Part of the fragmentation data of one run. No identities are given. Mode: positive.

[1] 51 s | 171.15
mass/charge	53.940	55.055	69.071	72.045	83.086	86.097	88.953	89.072	121.951	126.956	144.966	171.149
rel. int.	65	106	42	575	172	51	31	615	31	74	82	999

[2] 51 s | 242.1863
mass/charge	84.081	85.040	86.097	112.076	113.035	113.108	129.103	141.102	152.143	197.165	225.160	242.186
rel. int.	231	106	152	66	42	141	58	171	50	117	977	999

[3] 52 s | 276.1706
mass/charge	60.045	84.081	86.097	91.055	112.076	120.081	129.102	130.065	132.102	175.087	186.128	231.149	259.144	276.171
rel. int.	42	263	93	348	57	270	69	53	57	101	54	91	781	999

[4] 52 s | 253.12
mass/charge	60.045	70.066	86.097	120.081	166.086	207.113	235.108	253.118
rel. int.	709	46	42	876	999	317	85	284

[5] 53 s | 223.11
mass/charge	73.048	91.058	120.081	166.086	169.035	177.102	191.001	207.032	209.012
rel. int.	209	178	447	241	42	70	50	192	999

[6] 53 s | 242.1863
mass/charge	69.071	84.081	85.040	86.097	112.076	113.035	113.108	129.102	141.102	152.144	191.050	197.165	225.160	242.186
rel. int.	42	225	79	161	68	39	129	50	153	72	44	113	899	999

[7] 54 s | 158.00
mass/charge	78.998	97.008	106.992	125.003	139.018
rel. int.	139	508	268	999	43

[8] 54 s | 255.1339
mass/charge	82.066	84.081	94.066	120.081	133.089	148.112	158.096	175.123	176.107	213.923	219.113	237.123
rel. int.	61	162	91	65	51	633	102	999	58	54	86	136

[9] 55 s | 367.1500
mass/charge	118.066	130.065	132.081	144.081	146.060	156.081	188.071	218.067	229.097	276.123	331.129	332.114	349.139	367.149
rel. int.	213	205	112	248	444	242	349	92	566	130	131	230	999	397

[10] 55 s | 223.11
mass/charge	73.048	91.058	120.081	166.086	169.035	177.102	191.001	192.981	207.032	209.012
rel. int.	205	197	634	389	43	161	61	46	227	999

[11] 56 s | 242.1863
mass/charge	72.082	84.081	85.040	86.097	110.072	112.076	113.108	129.103	141.102	156.077	191.049	197.165	225.160	242.186
rel. int.	66	204	77	184	71	60	130	83	154	86	72	111	895	999

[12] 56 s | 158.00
mass/charge	78.998	97.008	106.992	125.003	139.018
rel. int.	156	466	269	999	51

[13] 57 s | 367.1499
mass/charge	70.066	118.065	130.065	132.081	144.081	146.060	156.081	188.071	229.098	276.124	331.129	332.113	349.140	367.149
rel. int.	120	258	219	138	289	406	263	411	661	138	165	303	999	417

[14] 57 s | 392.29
mass/charge	57.071	65.889	71.086	72.090	113.133	121.028	149.023	150.027	167.034	168.037	280.163
rel. int.	113	77	196	60	44	50	999	556	151	74	54

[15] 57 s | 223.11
mass/charge	73.048	91.058	120.081	166.086	177.103	191.002	192.981	207.032	209.012
rel. int.	209	184	358	217	64	48	47	237	999

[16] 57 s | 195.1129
mass/charge	70.066	98.061	136.047	195.113
rel. int.	440	239	19	999

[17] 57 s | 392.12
mass/charge	57.071	71.086	149.024	150.027	167.034	168.038	392.125
rel. int.	32	42	287	146	45	23	999

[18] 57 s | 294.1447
mass/charge	70.066	83.061	84.045	86.097	101.072	120.081	166.086	191.118	230.130	231.113	276.134	277.119	294.143
rel. int.	94	491	521	64	72	994	408	120	60	362	999	613	146

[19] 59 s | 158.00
mass/charge	78.998	97.008	106.992	125.003	139.018
rel. int.	152	477	266	999	54

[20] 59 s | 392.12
mass/charge	57.071	71.086	72.090	149.024	150.027	167.034	168.037	392.125
rel. int.	24	37	12	235	112	40	19	999

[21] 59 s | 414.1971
mass/charge	53.052	65.897	70.066	84.081	137.982	187.061	229.071	320.900	335.053	351.131	414.196
rel. int.	30	238	135	57	31	49	71	31	30	60	999

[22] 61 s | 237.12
mass/charge	55.935	120.081	148.112	166.086	169.933	175.124	183.912	191.118	201.923	203.939	213.923	231.933
rel. int.	96	777	40	999	41	41	99	66	58	66	322	68

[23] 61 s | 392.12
mass/charge	57.071	71.086	72.089	149.024	150.027	167.034	168.037	392.125
rel. int.	22	39	15	217	103	31	15	999

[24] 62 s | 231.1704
mass/charge	72.082	86.097	185.165	231.171
rel. int.	439	999	49	112

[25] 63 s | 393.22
mass/charge	69.071	86.097	96.045	149.024	150.027	164.107	196.132	230.139	231.171	309.181	339.192	357.202	375.213	393.223
rel. int.	135	400	182	118	133	158	131	208	129	999	187	649	532	898

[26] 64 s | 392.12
mass/charge	57.071	71.086	72.090	149.023	150.027	167.034	168.037	280.162	392.125
rel. int.	30	60	14	287	141	48	20	13	999

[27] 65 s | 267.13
mass/charge	56.050	58.066	72.938	74.061	90.948	113.964	120.081	131.974	166.086	221.129	244.027	249.123
rel. int.	132	42	60	999	71	446	381	236	522	109	70	81

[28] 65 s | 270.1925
mass/charge	60.056	70.066	71.050	85.040	86.097	98.061	113.108	138.128	141.102	166.122	183.149	211.144	253.166	270.193
rel. int.	21	47	27	18	62	172	16	40	21	52	172	366	82	999

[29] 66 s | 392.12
mass/charge	57.071	71.086	72.090	113.133	149.023	150.027	167.034	168.038	392.124
rel. int.	53	94	24	17	426	201	70	33	999

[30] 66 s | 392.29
mass/charge	57.071	58.074	71.086	149.023	150.027	167.034	168.037	280.163
rel. int.	80	40	185	999	473	162	80	48

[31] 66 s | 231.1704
mass/charge	72.082	86.097	231.170
rel. int.	107	999	106

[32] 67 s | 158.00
mass/charge	78.998	97.008	106.992	125.003	139.018
rel. int.	133	501	262	999	49

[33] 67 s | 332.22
mass/charge	69.071	72.082	86.097	185.165	199.180	213.160	227.176	314.208	332.216
rel. int.	71	514	999	509	124	529	85	141	70

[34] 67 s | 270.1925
mass/charge	60.056	70.066	71.050	85.040	86.097	98.061	113.108	138.128	141.102	166.123	183.149	211.144	253.166	270.193
rel. int.	24	36	19	18	50	157	22	41	29	44	159	383	87	999

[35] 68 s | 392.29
mass/charge	57.071	71.086	72.090	149.023	150.027	167.034	168.038
rel. int.	129	184	57	999	519	132	74

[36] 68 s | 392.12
mass/charge	57.071	71.086	72.090	149.023	150.027	167.034	168.037	280.163	392.124
rel. int.	85	129	36	691	323	106	43	36	999

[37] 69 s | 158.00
mass/charge	78.998	97.008	106.992	125.003	139.018
rel. int.	145	484	271	999	47

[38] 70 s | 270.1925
mass/charge	60.056	70.066	85.040	86.097	98.061	110.061	113.108	138.128	141.102	166.123	183.149	211.144	253.166	270.193
rel. int.	17	39	15	53	152	22	23	35	28	32	153	355	78	999

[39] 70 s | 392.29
mass/charge	57.071	71.086	72.090	149.023	150.027	167.034	168.038
rel. int.	125	168	46	999	472	173	85

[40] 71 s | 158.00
mass/charge	78.998	97.008	106.992	125.003	139.018
rel. int.	133	479	267	999	51

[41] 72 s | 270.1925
mass/charge	70.066	85.040	86.097	98.061	110.061	113.108	138.128	141.102	166.123	183.149	211.144	242.198	253.166	270.193
rel. int.	58	17	55	176	28	26	37	31	40	160	350	31	73	999

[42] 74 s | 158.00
mass/charge	78.998	97.008	106.992	125.003	139.018
rel. int.	148	480	264	999	40

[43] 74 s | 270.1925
mass/charge	70.066	86.097	98.061	110.060	113.108	138.128	141.102	166.122	182.165	183.149	211.144	242.197	253.166	270.193
rel. int.	87	63	177	30	23	41	31	44	22	167	353	45	90	999

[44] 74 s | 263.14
mass/charge	69.071	86.097	150.058	246.096	263.142
rel. int.	96	999	106	78	122

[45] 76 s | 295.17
mass/charge	69.071	86.097	91.058	120.081	182.081	225.043	227.023	295.166
rel. int.	102	999	96	43	83	210	46	125

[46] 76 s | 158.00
mass/charge	78.998	97.008	106.992	125.003	139.018
rel. int.	161	497	293	999	54

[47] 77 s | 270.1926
mass/charge	70.066	84.081	86.097	98.061	112.087	138.128	141.102	157.108	166.123	183.149	211.144	242.197	253.166	270.192
rel. int.	116	19	72	139	17	18	19	41	19	185	354	82	86	999

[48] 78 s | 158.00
mass/charge	78.998	97.008	106.992	125.003	139.018
rel. int.	158	520	290	999	47

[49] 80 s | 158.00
mass/charge	78.998	97.008	106.992	125.003	139.018
rel. int.	163	516	286	999	51

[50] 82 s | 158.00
mass/charge	78.998	97.008	106.992	125.003	139.018
rel. int.	140	476	280	999	49

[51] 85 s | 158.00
mass/charge	78.998	97.008	106.992	125.003	139.018
rel. int.	144	482	273	999	43

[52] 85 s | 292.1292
mass/charge	60.045	115.050	118.065	130.065	132.081	144.081	146.060	159.092	170.061	188.071	205.097	246.124	274.117	292.129
rel. int.	343	93	120	124	159	142	530	114	68	999	768	185	68	797

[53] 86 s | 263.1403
mass/charge	70.066	86.097	150.058	263.140
rel. int.	990	999	212	352

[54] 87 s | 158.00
mass/charge	78.998	97.008	106.992	125.003	139.018
rel. int.	143	471	270	999	54

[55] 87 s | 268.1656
mass/charge	70.066	84.081	125.071	126.092	154.073	181.133	209.128	226.155	268.166
rel. int.	220	210	298	40	48	59	854	365	999

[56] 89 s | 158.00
mass/charge	78.998	97.008	106.992	125.003	139.018
rel. int.	143	475	268	999	50

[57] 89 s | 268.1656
mass/charge	70.066	84.081	125.071	126.092	154.073	181.134	209.128	226.155	268.165
rel. int.	188	175	261	44	43	38	813	370	999

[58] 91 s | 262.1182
mass/charge	70.066	85.040	118.065	130.065	132.081	144.081	146.060	159.092	170.060	188.071	205.097	216.113	244.108	262.119
rel. int.	97	170	154	268	469	148	581	152	105	999	554	377	206	443

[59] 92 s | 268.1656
mass/charge	70.066	84.081	125.071	126.091	154.073	181.134	209.128	226.155	268.166
rel. int.	193	180	249	40	36	44	761	332	999

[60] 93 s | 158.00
mass/charge	78.998	97.008	106.992	125.003	139.018
rel. int.	149	507	282	999	55

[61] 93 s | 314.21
mass/charge	70.066	72.081	86.097	116.071	169.133	197.128	215.139	253.998	314.207
rel. int.	999	219	74	60	206	189	557	42	422

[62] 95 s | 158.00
mass/charge	78.998	97.008	106.992	125.003	139.018
rel. int.	143	469	277	999	48

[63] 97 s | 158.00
mass/charge	78.998	97.008	106.992	125.003	139.018
rel. int.	153	480	287	999	47

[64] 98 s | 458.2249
mass/charge	70.066	86.097	127.087	143.118	155.081	288.119	458.222
rel. int.	999	108	49	45	138	691	260

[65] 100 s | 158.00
mass/charge	78.998	97.008	106.992	125.003	139.018
rel. int.	137	493	272	999	53

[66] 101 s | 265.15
mass/charge	55.055	70.066	72.081	120.081	166.086
rel. int.	74	43	999	312	140

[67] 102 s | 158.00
mass/charge	78.998	97.008	106.992	125.003	139.018
rel. int.	149	505	277	999	50

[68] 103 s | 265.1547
mass/charge	55.055	72.081	120.081	166.086	265.155
rel. int.	77	999	122	147	84

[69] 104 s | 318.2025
mass/charge	60.045	70.066	72.082	84.081	86.097	87.056	114.091	120.081	128.107	132.102	159.113	173.128	187.108	201.123
rel. int.	261	196	562	72	585	159	123	74	60	117	999	700	602	395

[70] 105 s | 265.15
mass/charge	55.055	72.081	120.081	166.086
rel. int.	83	999	211	139

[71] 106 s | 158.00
mass/charge	78.998	97.008	106.992	125.003	139.018
rel. int.	144	484	273	999	49

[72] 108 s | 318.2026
mass/charge	60.045	66.043	70.066	72.081	86.097	87.056	114.092	132.102	159.113	173.128	187.108	201.123	318.202
rel. int.	274	61	69	512	432	140	124	55	999	578	632	369	79

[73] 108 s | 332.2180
mass/charge	56.050	70.066	72.081	74.061	84.045	86.097	101.071	128.107	129.103	173.128	187.144	201.123	215.139	332.218
rel. int.	101	142	350	257	137	310	200	99	73	999	554	709	379	106

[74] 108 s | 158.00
mass/charge	78.998	97.008	106.992	125.003	139.018
rel. int.	136	469	285	999	44

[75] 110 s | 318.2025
mass/charge	60.045	70.066	72.081	84.081	86.097	87.056	132.102	159.113	173.128	187.108	201.123	318.203
rel. int.	273	210	457	42	692	165	42	705	999	437	608	42

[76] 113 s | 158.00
mass/charge	78.998	97.008	106.992	125.003	139.018
rel. int.	136	498	276	999	52

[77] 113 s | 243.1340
mass/charge	84.045	86.097	129.066	132.102	141.066	197.128	225.124	243.134
rel. int.	876	999	69	731	70	778	49	240

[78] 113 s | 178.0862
mass/charge	58.066	88.022	91.055	118.065	119.049	132.045	132.081	142.065	160.076	178.086
rel. int.	106	53	186	52	206	145	249	80	999	214

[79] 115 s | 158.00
mass/charge	78.998	97.008	106.992	125.003	139.018
rel. int.	144	485	269	999	48

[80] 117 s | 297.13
mass/charge	56.050	61.011	73.047	91.058	104.053	120.081	166.086	223.027	225.043	227.022	266.999	281.050	283.030	297.126
rel. int.	259	237	351	608	657	128	106	77	312	97	999	424	779	123

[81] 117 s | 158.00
mass/charge	78.998	97.008	106.992	125.003	139.018
rel. int.	150	500	282	999	47

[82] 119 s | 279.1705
mass/charge	86.097	103.055	120.081	149.023	279.170
rel. int.	82	43	999	138	128

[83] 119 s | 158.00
mass/charge	78.998	97.008	106.992	125.003	139.018
rel. int.	156	504	296	999	54

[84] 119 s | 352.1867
mass/charge	60.045	70.066	72.082	86.097	87.056	91.055	120.081	136.076	159.113	166.086	187.108	193.098	221.092	352.186
rel. int.	170	304	612	378	118	134	335	673	999	292	704	118	232	254

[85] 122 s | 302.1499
mass/charge	70.066	86.097	114.055	116.071	130.065	132.081	132.102	143.118	144.081	159.092	170.060	171.113	285.123	302.150
rel. int.	441	587	204	234	201	485	156	703	184	999	259	346	971	413

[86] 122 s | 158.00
mass/charge	78.998	97.008	106.992	125.003	139.018
rel. int.	147	465	270	999	48

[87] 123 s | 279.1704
mass/charge	69.071	86.097	120.081	149.023	166.086	279.170
rel. int.	85	999	140	103	76	103

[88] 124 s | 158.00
mass/charge	78.998	97.008	106.992	125.003	139.018
rel. int.	150	481	290	999	52

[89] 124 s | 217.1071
mass/charge	55.055	83.050	89.060	101.060	111.044	113.060	127.076	129.055	155.070	173.081	199.097	217.107
rel. int.	97	371	155	177	693	59	57	181	850	999	116	938

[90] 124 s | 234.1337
mass/charge	83.050	89.060	101.060	111.044	129.055	155.070	173.081	199.096	217.107
rel. int.	92	41	49	189	44	200	322	53	999

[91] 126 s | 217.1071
mass/charge	55.055	83.050	89.060	101.060	111.044	113.060	127.076	129.055	155.070	173.081	199.096	217.107
rel. int.	184	326	166	169	680	48	49	146	837	999	125	966

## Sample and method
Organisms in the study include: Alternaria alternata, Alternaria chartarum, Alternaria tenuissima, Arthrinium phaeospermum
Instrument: Q Exactive Plus
Preparation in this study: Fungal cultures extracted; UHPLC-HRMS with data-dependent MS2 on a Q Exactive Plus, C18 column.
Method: UHPLC-HRMS ddMS2 C18 Q Exactive Plus
Title: environmental fungi dataset 01
MassIVE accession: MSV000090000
